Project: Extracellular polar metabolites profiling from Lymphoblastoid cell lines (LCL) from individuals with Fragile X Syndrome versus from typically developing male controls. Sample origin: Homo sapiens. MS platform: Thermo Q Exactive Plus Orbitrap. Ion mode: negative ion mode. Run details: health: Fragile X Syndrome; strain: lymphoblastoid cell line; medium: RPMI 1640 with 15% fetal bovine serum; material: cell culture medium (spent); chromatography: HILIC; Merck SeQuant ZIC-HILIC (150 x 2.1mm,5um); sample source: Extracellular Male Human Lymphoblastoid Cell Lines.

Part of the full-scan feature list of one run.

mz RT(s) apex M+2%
219.088 268 1.6e5 -
185.046 268 1.5e5 -
189.041 268 1.5e5 -
117.045 268 1.5e5 -
158.054 268 1.5e5 -
144.019 268 1.4e5 -
147.055 268 1.4e5 -
215.093 268 1.4e5 -
118.003 268 1.4e5 -
146.081 268 1.4e5 -
108.032 268 1.3e5 -
190.061 268 1.3e5 -
170.071 268 1.3e5 -
244.084 268 1.3e5 -
137.046 268 1.3e5 -
123.030 268 1.2e5 -
187.073 268 1.2e5 -
141.020 268 1.2e5 -
154.061 268 1.2e5 -
408.106 268 1.2e5 -
212.057 268 1.2e5 -
79.029 268 1.2e5 -
174.041 268 1.2e5 -
121.059 268 1.1e5 -
246.099 268 1.1e5 -
167.057 268 1.1e5 -
268.095 268 1.0e5 -
149.082 268 9.9e4 -
197.057 268 9.4e4 -
329.094 268 9.4e4 -
217.084 268 9.3e4 -
206.068 268 9.2e4 -
208.062 268 9.1e4 -
422.003 268 8.7e4 -
137.054 268 8.5e4 -
296.126 268 8.5e4 -
189.089 268 8.5e4 -
192.077 268 8.3e4 -
96.044 268 8.2e4 -
218.114 268 7.7e4 -
151.070 268 7.2e4 -
216.052 268 7.1e4 -
119.048 268 7.1e4 -
294.111 268 7.1e4 -
256.094 268 7.0e4 -
168.041 268 6.9e4 -
234.099 268 6.8e4 -
195.067 268 6.8e4 -
259.095 268 6.7e4 -
93.027 268 6.7e4 -
201.041 268 6.7e4 -
254.116 268 6.5e4 -
112.003 268 6.3e4 -
231.088 268 6.3e4 -
221.068 268 6.2e4 -
258.100 268 6.2e4 -
227.093 268 6.2e4 -
291.111 268 5.2e4 -
260.079 268 5.0e4 -
280.095 268 4.9e4 -
260.115 268 4.8e4 -
88.039 269 2.7e5 -
453.024 269 7.7e4 -
476.981 269 7.0e4 -
677.294 269 6.1e4 -
307.141 269 5.3e4 -
480.984 270 4.8e4 -
322.077 271 1.5e5 -
319.030 271 8.5e4 -
220.083 272 8.5e4 -
227.119 272 4.9e4 -
437.214 273 1.4e5 -
449.033 273 8.7e4 -
230.132 273 6.7e4 -
472.983 273 5.3e4 -
281.099 274 3.4e5 -
323.107 274 1.2e5 -
570.213 274 1.2e5 -
407.037 274 1.1e5 -
526.223 274 8.8e4 -
76.778 274 7.5e4 -
240.085 274 7.2e4 -
80.010 274 5.6e4 -
116.070 274 5.4e4 -
455.076 274 5.3e4 -
305.097 274 1.3e5 -
107.036 275 1.7e5 -
435.064 275 1.4e5 -
265.075 275 1.4e5 -
725.194 275 1.0e5 -
219.100 275 5.7e4 -
245.115 275 5.7e4 -
288.109 275 5.3e4 -
82.016 275 5.3e4 -
616.235 275 4.7e4 -
243.081 275 3.0e5 -
475.982 275 6.7e4 -
82.953 277 4.3e5 -
309.118 277 3.9e5 -
373.084 277 2.7e5 -
704.215 277 2.6e5 -
307.131 277 1.7e5 -
233.093 277 1.5e5 -
84.950 277 1.5e5 -
215.049 277 1.1e5 -
261.106 277 9.4e4 -
115.002 277 6.5e4 -
107.060 277 5.9e4 -
110.999 277 5.7e4 -
128.053 277 5.3e4 -
254.080 277 4.7e4 -
228.138 277 4.6e4 -
478.982 277 8.7e4 -
533.054 277 5.1e4 -
390.029 278 1.6e5 -
307.098 278 1.4e5 -
247.072 278 8.5e4 -
437.060 278 8.2e4 -
84.027 279 1.1e5 -
307.088 279 6.5e4 -
72.992 279 6.4e4 -
199.081 279 5.6e4 -
477.983 279 5.4e4 -
343.096 279 5.0e4 -
686.205 280 3.5e5 -
615.232 280 1.2e5 -
160.062 281 2.3e5 -
104.024 281 1.6e5 -
296.100 281 9.1e4 -
114.055 281 8.8e4 -
100.998 281 8.4e4 -
307.136 281 6.4e4 -
73.016 281 6.4e4 -
414.098 281 6.2e4 -
186.041 281 6.1e4 -
118.037 281 5.1e4 -
518.128 281 2.0e5 -
266.116 281 9.9e4 -
162.055 282 1.2e5 -
239.068 282 6.8e4 -
276.100 282 5.0e4 -
342.598 283 1.3e5 -
130.050 284 1.7e5 -
185.154 284 9.9e4 -
106.043 284 6.4e4 -
687.201 284 1.2e5 -
98.035 285 1.6e5 -
164.057 285 1.3e5 -
226.035 285 9.8e4 -
146.046 285 9.5e4 -
178.073 285 8.6e4 -
100.003 285 7.7e4 -
141.029 285 7.1e4 -
137.054 285 5.9e4 -
112.998 285 5.8e4 -
192.041 285 5.3e4 -
169.061 287 2.5e5 -
135.044 287 1.9e5 -
163.039 287 1.6e5 -
168.013 287 1.6e5 -
149.035 287 1.2e5 -
97.003 287 1.0e5 -
126.030 287 9.3e4 -
319.598 287 9.3e4 -
84.019 287 8.9e4 -
149.082 287 7.6e4 -
168.041 287 7.0e4 -
151.070 287 6.5e4 -
153.066 287 6.0e4 -
342.097 287 3.4e5 -
182.053 288 4.4e5 -
225.089 288 4.4e5 -
190.073 288 4.3e5 -
214.073 288 4.3e5 -
117.020 288 3.3e5 -
174.066 288 3.1e5 -
228.089 288 3.0e5 -
89.013 288 3.0e5 -
188.057 288 2.9e5 -
158.071 288 2.7e5 -
204.088 288 2.6e5 -
239.105 288 2.6e5 -
176.082 288 2.3e5 -
199.073 288 2.3e5 -
237.089 288 2.2e5 -
199.062 288 2.1e5 -
143.035 288 2.0e5 -
142.040 288 2.0e5 -
179.057 288 1.9e5 -
229.084 288 1.9e5 -
172.051 288 1.9e5 -
227.105 288 1.8e5 -
151.061 288 1.7e5 -
241.084 288 1.7e5 -
242.105 288 1.7e5 -
201.089 288 1.6e5 -
132.039 288 1.6e5 -
197.083 288 1.6e5 -
226.073 288 1.5e5 -
253.084 288 1.5e5 -
217.073 288 1.5e5 -
232.084 288 1.5e5 -
251.105 288 1.4e5 -
240.089 288 1.3e5 -
170.046 288 1.3e5 -
119.035 288 1.3e5 -
131.043 288 1.3e5 -
160.070 288 1.3e5 -
269.116 288 1.2e5 -
267.100 288 1.2e5 -
230.068 288 1.2e5 -
226.109 288 1.2e5 -
192.077 288 1.1e5 -
136.014 288 1.0e5 -
187.081 288 9.9e4 -
222.078 288 9.8e4 -
282.111 288 9.7e4 -
174.041 288 9.6e4 -
227.068 288 9.1e4 -
149.071 288 8.8e4 -
249.089 288 8.6e4 -
188.082 288 8.3e4 -
254.105 288 8.3e4 -
216.052 288 8.3e4 -
168.077 288 8.1e4 -
215.068 288 8.1e4 -
270.111 288 7.9e4 -
278.116 288 7.8e4 -
170.071 288 7.8e4 -
231.100 288 7.8e4 -
238.084 288 7.6e4 -
131.060 288 7.5e4 -
214.109 288 7.3e4 -
215.057 288 7.1e4 -
259.095 288 6.9e4 -
238.109 288 6.9e4 -
141.020 288 6.7e4 -
175.025 288 6.6e4 -
271.095 288 6.6e4 -
256.084 288 6.6e4 -
206.068 288 6.6e4 -
199.098 288 6.5e4 -
265.121 288 6.3e4 -
174.030 288 6.2e4 -
220.084 288 6.0e4 -
231.088 288 6.0e4 -
107.060 288 6.0e4 -
72.992 288 5.6e4 -
250.085 288 5.5e4 -
242.068 288 5.4e4 -
138.019 288 5.4e4 -
219.175 288 5.2e4 -
273.111 288 5.2e4 -
254.116 288 5.1e4 -
238.073 288 5.1e4 -
258.100 288 5.1e4 -
229.073 288 5.0e4 -
269.079 288 5.0e4 -
284.127 288 5.0e4 -
233.068 288 5.0e4 -
224.057 288 4.9e4 -
271.131 288 4.9e4 -
93.019 288 4.8e4 -
233.104 288 4.7e4 -
262.085 288 4.6e4 -
196.028 289 2.0e5 -
102.055 289 1.1e5 -
176.071 291 1.6e5 -
211.976 291 9.7e4 -
607.224 291 7.8e4 -
134.894 292 3.4e5 -
151.006 292 1.3e5 -
316.013 292 7.7e4 -
123.044 292 4.9e4 -
243.062 293 1.2e5 -
144.029 294 2.0e5 -
136.891 294 1.1e5 -
162.893 294 5.3e4 -
112.998 294 4.8e4 -
263.023 295 3.0e5 4
121.028 295 2.6e5 -
306.058 295 2.2e5 -
115.919 295 2.0e5 -
272.883 295 1.3e5 -
279.084 295 7.8e4 -
196.903 295 5.3e4 -
145.069 295 5.0e4 -
147.044 297 3.6e5 -
100.932 297 2.3e5 -
379.097 297 8.2e4 -
170.996 297 7.5e4 -
281.992 297 6.3e4 -
239.997 297 5.5e4 -
245.078 298 3.3e5 -
195.905 298 2.0e5 -
351.133 298 1.3e5 -
238.002 298 1.2e5 -
119.043 298 9.6e4 -
185.111 298 9.2e4 -
187.081 298 8.8e4 -
126.055 298 8.5e4 -
221.154 298 7.8e4 -
385.071 298 7.8e4 -
215.068 298 6.7e4 -
237.871 298 6.2e4 -
110.974 298 6.2e4 -
213.185 298 6.0e4 -
137.054 298 5.7e4 -
163.050 298 5.6e4 -
160.892 298 5.4e4 -
204.064 298 4.7e4 -
308.074 299 1.6e5 -
249.049 299 1.6e5 -
192.066 299 1.2e5 -
162.959 299 1.0e5 -
169.097 299 9.5e4 -
96.976 299 9.4e4 -
236.056 299 8.6e4 -
116.034 299 7.9e4 -
167.057 299 7.1e4 -
150.022 301 1.2e5 -
118.926 301 9.4e4 -
233.084 301 5.1e4 -
117.020 302 2.1e5 -
90.932 302 2.0e5 -
172.070 302 1.5e5 -
227.068 302 9.7e4 -
139.014 302 9.3e4 -
174.041 302 9.2e4 -
192.077 302 8.3e4 -
201.041 302 7.9e4 -
122.054 302 7.6e4 -
217.084 302 7.2e4 -
185.154 302 7.1e4 -
220.084 302 6.7e4 -
241.120 302 6.7e4 -
84.027 302 6.6e4 -
249.948 302 6.6e4 -
265.085 302 6.1e4 -
192.088 302 5.1e4 -
312.122 302 5.0e4 -
124.014 302 4.8e4 -
279.100 302 4.8e4 -
288.986 304 1.3e5 -
137.046 304 1.2e5 -
172.957 304 1.2e5 -
97.003 304 7.6e4 -
256.028 304 6.5e4 -
143.915 304 6.1e4 -
234.100 304 5.9e4 -
287.990 304 5.5e4 -
89.049 305 4.5e5 -
71.012 305 3.7e5 -
300.040 305 8.1e4 -
112.014 305 7.6e4 -
244.120 305 7.1e4 -
233.068 305 5.3e4 -
221.068 305 5.2e4 -
270.976 305 1.5e5 -
240.871 307 1.1e5 -
228.931 307 8.0e4 -
442.112 307 5.8e4 -
226.083 308 4.3e5 -
189.057 308 2.8e5 -
224.094 308 2.0e5 -
95.979 308 2.0e5 -
238.870 308 1.4e5 -
239.871 308 6.9e4 -
235.073 308 6.6e4 -
263.105 308 6.4e4 -
236.094 308 6.0e4 -
292.140 309 8.3e4 -
287.990 309 6.8e4 -
91.039 311 4.3e5 -
228.205 311 7.0e4 -
269.979 312 9.5e4 -
310.993 312 8.9e4 -
271.023 312 8.6e4 -
171.946 314 3.7e5 -
97.057 314 3.4e5 -
272.020 314 1.7e5 -
268.131 314 9.2e4 -
249.948 314 8.3e4 -
243.968 317 3.7e5 -
120.019 317 3.0e5 -
239.105 317 2.9e5 -
255.100 317 2.6e5 -
223.073 317 2.2e5 -
243.100 317 2.2e5 -
230.104 317 2.0e5 -
222.063 317 1.9e5 -
230.068 317 1.9e5 -
242.104 317 1.9e5 -
232.084 317 1.7e5 -
231.100 317 1.5e5 -
245.115 317 1.3e5 -
257.080 317 1.2e5 -
246.100 317 1.2e5 -
239.068 317 1.2e5 -
236.079 317 1.2e5 -
